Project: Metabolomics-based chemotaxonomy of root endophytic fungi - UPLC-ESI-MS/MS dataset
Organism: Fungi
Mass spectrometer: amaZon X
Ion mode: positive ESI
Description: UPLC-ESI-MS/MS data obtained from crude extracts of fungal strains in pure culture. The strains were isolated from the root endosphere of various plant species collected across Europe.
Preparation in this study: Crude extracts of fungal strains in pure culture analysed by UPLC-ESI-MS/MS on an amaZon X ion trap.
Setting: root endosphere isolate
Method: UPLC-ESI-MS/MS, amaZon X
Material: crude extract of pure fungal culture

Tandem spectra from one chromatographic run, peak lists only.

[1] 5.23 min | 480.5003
291.217;3, 314.059;2, 319.148;4, 334.153;4, 337.219;37, 338.222;11, 344.187;2, 352.292;3, 355.207;38, 356.149;9, 362.214;11, 363.253;3, 380.194;31, 381.171;11, 398.187;21, 399.203;8, 415.041;3, 416.195;5, 417.206;3, 426.175;4, 443.216;4, 444.202;34, 445.219;11, 446.121;3, 461.136;6, 462.189;100, 463.171;29, 464.109;6

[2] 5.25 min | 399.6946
173.207;3, 187.050;4, 191.052;4, 235.039;6, 247.169;4, 262.967;10, 271.100;4, 275.084;4, 287.078;3, 289.157;5, 305.227;4, 307.272;7, 319.175;4, 323.155;3, 333.190;4, 335.227;9, 345.247;8, 351.226;11, 353.195;20, 363.181;27, 364.125;6, 369.149;6, 371.182;8, 380.044;6, 381.201;100, 382.165;24, 383.224;8, 389.177;3

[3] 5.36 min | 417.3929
161.125;3, 229.107;3, 235.079;3, 253.129;2, 261.156;3, 273.162;3, 275.139;2, 277.219;2, 279.232;2, 289.162;2, 303.178;2, 305.175;3, 317.298;3, 335.197;7, 345.176;5, 351.186;6, 353.256;7, 363.178;19, 364.218;3, 369.212;8, 371.267;4, 381.223;50, 382.189;13, 387.188;3, 397.193;4, 399.214;100, 400.189;26, 401.168;6

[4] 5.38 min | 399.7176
211.091;4, 225.045;4, 241.114;5, 251.087;4, 261.090;4, 269.184;5, 277.179;4, 285.041;4, 287.107;4, 289.154;4, 305.114;5, 307.186;4, 313.116;3, 315.139;3, 323.172;3, 331.129;3, 335.219;5, 339.241;4, 351.135;6, 352.154;4, 353.194;11, 363.196;35, 364.235;12, 371.180;5, 380.174;10, 381.206;100, 382.173;28, 383.197;6

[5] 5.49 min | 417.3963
205.032;4, 217.056;7, 241.102;4, 272.034;4, 289.151;4, 297.081;4, 305.111;5, 307.151;4, 313.255;4, 335.170;7, 339.234;4, 345.148;6, 353.178;6, 363.135;18, 364.210;5, 369.250;6, 371.182;7, 380.098;5, 381.172;34, 382.150;8, 387.191;27, 388.128;8, 398.143;35, 399.186;100, 400.196;16, 401.150;34, 407.668;5, 408.193;5

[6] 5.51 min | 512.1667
223.057;4, 268.143;4, 280.125;3, 282.132;10, 283.056;3, 305.173;4, 310.134;3, 376.166;3, 390.085;3, 410.217;3, 411.258;3, 412.221;3, 413.143;4, 433.247;4, 440.165;6, 441.183;4, 448.201;6, 451.254;4, 458.167;18, 459.154;7, 474.156;4, 476.204;46, 477.203;14, 482.215;3, 492.182;10, 493.163;9, 494.168;100, 495.188;29

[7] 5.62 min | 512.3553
282.168;3, 296.181;3, 392.144;2, 410.279;3, 412.201;3, 429.043;3, 432.184;2, 440.238;9, 441.144;3, 446.198;4, 458.199;20, 459.211;6, 460.222;3, 464.204;3, 465.164;3, 466.090;2, 476.208;29, 477.215;16, 478.215;4, 482.179;13, 483.217;7, 492.998;2, 493.210;2, 494.214;100, 495.210;24, 496.228;4

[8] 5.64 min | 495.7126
284.116;3, 296.086;4, 376.193;14, 377.202;5, 378.173;3, 394.161;6, 395.161;4, 398.229;3, 412.229;4, 413.171;4, 416.179;5, 422.184;5, 423.124;3, 428.217;3, 430.253;6, 440.191;19, 441.161;10, 442.208;11, 443.113;3, 458.182;30, 459.228;14, 460.206;26, 461.247;11, 464.237;9, 476.185;100, 477.178;30, 478.207;41, 479.203;7

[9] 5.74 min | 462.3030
235.072;2, 380.230;2, 383.256;2, 396.224;5, 398.204;3, 399.262;2, 400.137;2, 408.183;4, 409.238;7, 414.213;8, 415.322;3, 426.225;46, 427.238;17, 432.229;8, 433.232;2, 443.238;3, 444.208;100, 445.217;36, 446.292;2

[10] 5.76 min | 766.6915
271.977;2, 690.211;3, 691.238;4, 705.292;3, 707.210;19, 708.272;5, 747.334;2, 748.260;100, 749.258;53, 750.150;3

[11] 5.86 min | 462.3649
281.112;5, 370.157;2, 382.214;3, 391.173;3, 398.262;6, 400.270;2, 408.166;5, 410.146;3, 413.224;3, 414.263;3, 426.203;22, 427.157;10, 428.195;4, 431.164;44, 432.222;20, 433.272;2, 443.216;8, 444.203;100, 445.177;40, 446.180;8

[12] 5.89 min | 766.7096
272.022;13, 289.012;7, 461.248;6, 520.254;4, 628.304;3, 629.175;5, 631.176;3, 632.301;6, 646.153;3, 690.271;9, 703.235;6, 704.119;7, 707.234;16, 708.210;6, 712.193;3, 720.097;5, 729.169;4, 730.292;4, 731.227;8, 732.272;4, 734.746;4, 747.226;16, 747.823;5, 748.268;100, 749.214;65, 749.487;5, 750.229;27, 751.358;6

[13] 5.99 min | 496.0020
310.187;18, 311.149;4, 442.166;7, 443.281;3, 458.222;6, 460.199;23, 461.213;9, 476.206;8, 477.233;3, 478.236;100, 479.214;34

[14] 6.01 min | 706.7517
366.268;3, 380.321;6, 398.279;37, 399.293;9, 443.133;2, 519.150;3, 533.155;3, 560.318;100, 561.368;39, 562.393;10, 616.022;2

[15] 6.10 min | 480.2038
261.137;4, 266.079;3, 268.154;20, 279.257;3, 292.153;4, 380.191;4, 386.236;6, 396.202;12, 398.244;15, 399.266;8, 408.200;11, 409.204;4, 414.228;21, 415.340;6, 416.216;12, 417.237;4, 418.205;3, 424.219;3, 426.204;50, 427.211;21, 432.251;8, 442.151;4, 444.199;100, 445.191;23, 460.234;9, 461.218;3, 462.236;72, 463.197;22

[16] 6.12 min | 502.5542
194.053;4, 205.991;4, 324.196;7, 362.084;9, 375.993;10, 379.023;7, 383.179;13, 393.097;22, 396.229;6, 418.228;14, 420.174;100, 421.129;17, 425.112;4, 438.126;47, 439.102;20, 440.093;7, 440.333;14, 442.209;8, 452.209;7, 459.084;4, 468.046;9, 482.741;13, 483.298;9, 484.123;7, 484.331;7, 485.130;10, 485.709;4, 486.221;24

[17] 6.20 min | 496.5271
251.102;3, 252.114;4, 266.164;6, 277.181;3, 305.202;2, 308.020;2, 396.213;4, 398.240;3, 402.274;4, 412.274;3, 414.226;8, 415.208;4, 416.306;3, 417.221;4, 424.217;12, 430.185;3, 432.202;10, 433.152;4, 435.220;3, 437.257;2, 442.177;25, 443.192;12, 460.213;76, 461.181;18, 477.184;2, 478.191;100, 479.192;36, 480.236;4

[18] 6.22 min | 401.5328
145.132;11, 147.105;9, 159.041;15, 197.127;11, 201.129;21, 213.134;25, 215.148;9, 217.120;11, 235.099;10, 241.244;11, 245.109;13, 253.099;10, 265.186;14, 283.176;11, 289.108;12, 305.220;10, 307.189;13, 319.200;9, 335.174;14, 337.217;30, 347.216;44, 348.189;9, 353.195;10, 355.206;20, 365.185;76, 366.132;11, 383.191;100, 384.199;14

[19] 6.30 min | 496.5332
264.150;5, 266.142;6, 344.191;8, 345.177;3, 362.223;6, 380.281;3, 396.234;2, 397.197;2, 414.208;2, 415.209;3, 416.258;2, 417.238;6, 424.210;7, 425.263;4, 432.212;2, 435.258;3, 442.192;14, 443.204;7, 459.183;2, 460.224;53, 461.192;18, 462.307;3, 476.307;2, 477.307;3, 478.208;100, 479.201;28, 480.231;3

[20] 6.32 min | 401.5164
145.116;5, 159.101;4, 161.160;5, 187.182;4, 199.128;6, 201.142;5, 203.124;4, 213.133;10, 227.140;4, 229.112;6, 231.114;4, 241.129;5, 263.126;6, 271.170;6, 275.142;6, 279.200;5, 283.207;5, 289.141;5, 319.179;7, 335.227;6, 337.242;21, 347.217;12, 353.213;6, 355.205;11, 365.226;46, 366.241;13, 383.201;100, 384.236;19

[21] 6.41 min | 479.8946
278.154;4, 292.175;7, 358.156;7, 360.233;31, 361.202;12, 362.197;3, 374.108;4, 378.172;12, 396.244;9, 398.364;4, 399.206;5, 406.190;5, 414.229;21, 415.202;9, 416.303;5, 424.245;20, 425.256;7, 426.210;19, 427.232;6, 442.218;70, 443.247;17, 444.214;51, 445.221;10, 460.202;100, 461.199;40, 462.247;56, 463.229;13, 464.259;3

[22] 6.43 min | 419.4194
173.140;3, 189.107;2, 211.085;2, 213.199;2, 219.078;2, 225.189;2, 235.049;2, 243.179;2, 261.139;8, 279.201;2, 301.181;2, 307.152;2, 309.185;3, 317.120;2, 335.228;3, 348.157;4, 355.200;5, 364.115;3, 365.208;6, 366.113;3, 382.102;4, 382.288;3, 383.181;33, 384.167;8, 400.269;14, 401.199;100, 402.186;12, 410.193;3

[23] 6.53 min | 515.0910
317.171;3, 416.248;6, 424.234;2, 442.178;4, 443.186;2, 460.246;10, 461.279;5, 462.224;3, 478.237;22, 479.233;12, 480.182;2, 495.304;4, 496.209;100, 497.214;33, 498.236;7

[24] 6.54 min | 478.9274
240.134;7, 264.072;7, 278.137;7, 292.152;6, 294.180;5, 310.148;5, 344.258;9, 362.180;5, 376.215;9, 378.309;4, 380.226;16, 394.187;8, 396.199;16, 397.213;7, 398.221;11, 399.284;5, 414.195;13, 415.197;7, 424.184;28, 425.265;10, 426.216;7, 432.217;5, 442.216;56, 443.178;17, 444.194;25, 460.174;100, 461.207;28, 462.223;30

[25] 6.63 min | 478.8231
240.203;5, 280.125;4, 294.175;4, 358.203;5, 360.205;15, 377.143;4, 378.203;8, 380.206;8, 396.219;10, 398.270;9, 406.254;4, 414.235;11, 415.224;7, 416.199;10, 417.303;4, 424.263;13, 425.187;5, 426.167;8, 432.257;5, 434.212;4, 441.177;7, 442.202;45, 443.252;14, 444.218;35, 459.279;9, 460.195;100, 461.189;28, 462.221;37

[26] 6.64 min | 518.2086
310.130;9, 328.127;41, 329.138;8, 366.184;5, 391.141;24, 392.158;8, 393.179;15, 394.141;6, 407.162;11, 409.134;28, 410.154;7, 411.165;5, 412.207;6, 416.200;31, 417.152;15, 425.073;4, 427.154;10, 428.189;5, 434.207;10, 472.216;6, 482.202;24, 483.241;10, 485.151;14, 498.232;17, 499.260;7, 500.206;100, 501.175;34, 502.191;16

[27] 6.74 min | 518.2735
328.037;3, 371.141;3, 372.216;3, 391.096;13, 392.086;4, 396.088;3, 409.108;16, 410.108;5, 411.115;4, 416.217;7, 417.249;4, 427.145;9, 428.227;4, 452.168;4, 454.246;3, 456.235;5, 467.178;3, 470.200;7, 474.262;5, 482.222;36, 483.195;12, 484.219;5, 488.240;15, 489.175;5, 490.306;4, 500.203;100, 501.200;23, 502.217;5

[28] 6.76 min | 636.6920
318.150;10, 427.180;11, 442.246;10, 444.260;29, 445.221;14, 460.198;19, 462.218;44, 478.208;12, 480.177;23, 528.256;12, 540.121;10, 564.124;10, 575.259;14, 577.208;11, 582.166;39, 583.189;16, 584.208;12, 589.201;10, 591.143;10, 600.182;53, 601.171;30, 602.165;22, 603.271;12, 617.268;58, 618.205;100, 619.277;40, 620.231;33, 621.253;85

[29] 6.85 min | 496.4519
252.197;17, 264.114;12, 265.114;5, 266.129;8, 278.093;7, 292.104;13, 293.162;5, 310.195;16, 376.259;12, 382.238;6, 394.267;10, 396.241;23, 397.269;5, 406.155;6, 414.237;11, 424.236;24, 425.178;7, 442.222;57, 443.214;27, 448.192;5, 458.204;5, 460.212;100, 461.196;29, 476.220;13, 477.213;10, 478.197;100, 479.187;28, 480.297;6

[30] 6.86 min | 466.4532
237.059;2, 361.290;2, 384.135;2, 385.227;2, 394.204;2, 402.288;3, 405.223;3, 412.202;10, 430.213;30, 431.174;10, 432.292;3, 447.248;5, 448.195;100, 449.220;24, 450.183;4

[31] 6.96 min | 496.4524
238.140;3, 253.125;3, 264.084;4, 278.138;4, 292.158;4, 376.153;5, 384.192;3, 394.206;6, 396.237;3, 397.188;4, 412.189;3, 414.116;8, 415.142;4, 416.311;4, 424.205;19, 425.170;9, 430.178;5, 432.220;5, 442.208;34, 443.120;9, 444.261;4, 460.196;68, 461.185;19, 462.175;6, 477.206;5, 478.215;100, 479.205;25, 480.220;19

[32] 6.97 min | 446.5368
254.110;2, 263.126;6, 281.194;5, 282.148;3, 318.151;2, 344.161;3, 345.143;3, 362.120;2, 400.223;9, 401.305;2, 410.199;27, 411.243;7, 418.266;2, 428.242;100, 429.239;30, 430.208;3

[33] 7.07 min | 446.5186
254.132;2, 263.158;6, 281.163;7, 282.090;3, 283.122;2, 291.122;2, 318.215;2, 345.217;5, 348.168;2, 364.240;3, 365.230;3, 382.221;11, 383.192;4, 400.234;11, 401.234;3, 410.255;29, 411.221;9, 412.237;2, 427.300;7, 428.217;100, 429.211;25, 430.223;11

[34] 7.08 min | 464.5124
296.132;2, 321.219;2, 339.212;3, 357.207;5, 360.208;3, 364.201;9, 365.239;2, 382.218;50, 383.232;16, 384.219;3, 400.212;26, 401.242;8, 410.179;4, 428.211;12, 429.233;4, 430.211;5, 445.231;8, 446.193;100, 447.216;28, 448.171;11

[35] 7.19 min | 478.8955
240.110;6, 252.074;2, 256.107;2, 264.175;2, 278.127;4, 378.248;6, 396.181;3, 398.222;10, 401.281;6, 408.230;2, 414.181;2, 416.220;10, 419.233;2, 424.237;4, 425.232;2, 426.244;19, 442.221;17, 443.199;5, 444.228;59, 460.238;27, 461.240;9, 462.249;100

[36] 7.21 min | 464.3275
240.114;4, 250.128;4, 264.118;5, 266.162;4, 268.107;3, 278.132;5, 279.107;4, 280.158;3, 360.227;3, 378.216;11, 382.232;5, 398.235;15, 399.270;5, 400.292;5, 401.274;8, 402.270;5, 408.232;4, 409.218;3, 416.261;12, 417.244;4, 426.220;28, 427.236;13, 428.280;5, 434.296;5, 444.256;100, 445.224;44, 446.191;27, 447.255;6

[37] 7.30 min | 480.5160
252.141;3, 378.231;4, 379.220;2, 398.164;6, 399.228;3, 401.263;6, 416.178;6, 419.266;3, 426.161;8, 427.163;3, 444.213;46, 445.234;16, 462.218;100, 463.232;33, 464.206;4

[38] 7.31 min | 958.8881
444.212;4, 460.127;2, 462.294;14, 478.159;13, 479.166;3, 480.198;100, 481.158;2

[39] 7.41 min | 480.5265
378.323;2, 398.247;5, 401.211;3, 416.208;5, 419.226;3, 426.226;8, 427.220;6, 444.219;37, 445.238;16, 462.209;100, 463.234;26, 464.231;4

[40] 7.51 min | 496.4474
252.133;4, 264.128;3, 267.187;3, 268.065;3, 295.135;4, 358.226;4, 376.185;4, 394.283;5, 396.114;3, 398.155;3, 406.240;6, 414.251;8, 415.296;4, 424.199;10, 425.203;6, 432.208;15, 433.228;6, 442.204;45, 443.237;11, 444.198;6, 450.207;54, 451.265;18, 460.201;65, 461.169;25, 462.222;6, 478.207;100, 479.171;19, 480.211;6

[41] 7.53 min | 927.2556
410.233;8, 418.285;4, 428.192;15, 446.228;29, 464.230;100, 465.551;2

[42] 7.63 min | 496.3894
240.100;5, 252.208;5, 264.158;7, 266.117;6, 278.137;6, 280.169;5, 358.224;9, 359.175;5, 376.167;5, 394.172;14, 396.144;7, 408.230;11, 412.168;8, 414.187;10, 424.218;12, 425.298;5, 432.226;13, 442.205;28, 443.218;17, 450.214;27, 451.201;14, 459.148;8, 460.185;55, 461.227;20, 477.194;17, 478.219;100, 479.187;25, 480.307;9

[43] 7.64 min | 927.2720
404.032;2, 420.125;20, 421.160;3, 422.184;8, 428.247;3, 434.298;4, 444.176;3, 445.245;4, 446.195;26, 447.187;2, 448.245;14, 462.245;4, 464.192;100, 466.293;2, 480.224;10, 481.123;2, 484.186;82, 485.182;24, 486.177;59, 516.194;3

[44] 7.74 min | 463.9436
252.189;3, 263.219;3, 264.166;3, 266.140;3, 268.116;4, 281.169;5, 334.214;3, 337.189;4, 380.217;7, 382.185;5, 386.205;3, 398.256;8, 400.217;6, 401.231;5, 402.215;4, 408.203;3, 410.216;15, 411.243;5, 416.233;6, 418.212;3, 426.234;20, 427.222;6, 428.241;51, 429.239;14, 444.232;100, 445.253;31, 446.217;96, 447.231;27

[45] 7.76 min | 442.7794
152.079;4, 157.019;3, 165.126;2, 173.053;2, 199.025;3, 215.097;2, 252.297;3, 254.147;2, 285.116;2, 292.146;3, 296.120;2, 335.109;4, 382.275;2, 383.263;3, 386.113;3, 387.271;3, 388.165;16, 398.212;2, 405.238;6, 406.184;70, 407.237;8, 408.198;4, 414.123;3, 423.251;21, 424.212;100, 425.236;15, 426.179;7

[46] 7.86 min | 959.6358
376.172;3, 394.218;5, 401.248;3, 426.267;4, 444.222;19, 445.294;2, 462.223;23, 463.283;5, 480.206;100, 481.223;14

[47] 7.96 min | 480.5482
240.151;2, 264.141;3, 266.159;8, 280.220;2, 292.162;2, 332.201;2, 378.183;4, 394.231;3, 398.219;4, 400.280;3, 401.184;2, 408.216;3, 416.292;5, 417.224;2, 418.251;3, 419.264;5, 426.271;14, 427.245;3, 428.245;7, 444.234;52, 445.248;19, 446.256;16, 462.221;100, 463.194;28, 464.244;14

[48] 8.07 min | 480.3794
252.212;3, 266.130;6, 378.231;5, 394.271;2, 398.236;3, 399.142;3, 401.270;5, 408.157;2, 416.244;7, 417.222;2, 419.251;5, 426.217;14, 427.172;3, 443.219;8, 444.240;53, 445.272;21, 446.175;3, 461.248;6, 462.257;100, 463.212;30, 464.251;5

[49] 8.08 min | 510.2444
145.053;2, 231.079;7, 317.168;35, 318.228;8, 333.140;3, 358.119;3, 363.178;3, 376.173;5, 377.269;3, 394.123;10, 408.256;2, 422.198;4, 423.167;4, 424.266;100, 425.204;19, 426.279;16, 427.158;5, 427.370;4, 464.805;2, 474.086;3, 475.212;4, 489.996;2, 491.237;4, 492.229;15, 493.243;12, 494.361;2

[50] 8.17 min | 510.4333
299.174;32, 300.181;6, 317.212;61, 318.157;12, 319.146;2, 376.214;3, 394.190;6, 466.320;6, 467.277;2, 492.270;100, 493.284;33, 494.305;3

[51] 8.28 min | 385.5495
135.131;9, 149.142;9, 157.098;8, 161.123;10, 163.151;9, 175.158;8, 185.146;10, 189.123;10, 201.165;14, 213.162;13, 215.175;26, 217.176;9, 227.186;10, 229.139;8, 231.134;17, 249.130;9, 255.165;9, 267.159;9, 271.095;9, 307.180;8, 311.224;10, 321.211;22, 337.216;12, 339.215;18, 349.175;34, 350.283;9, 367.222;100, 368.248;25
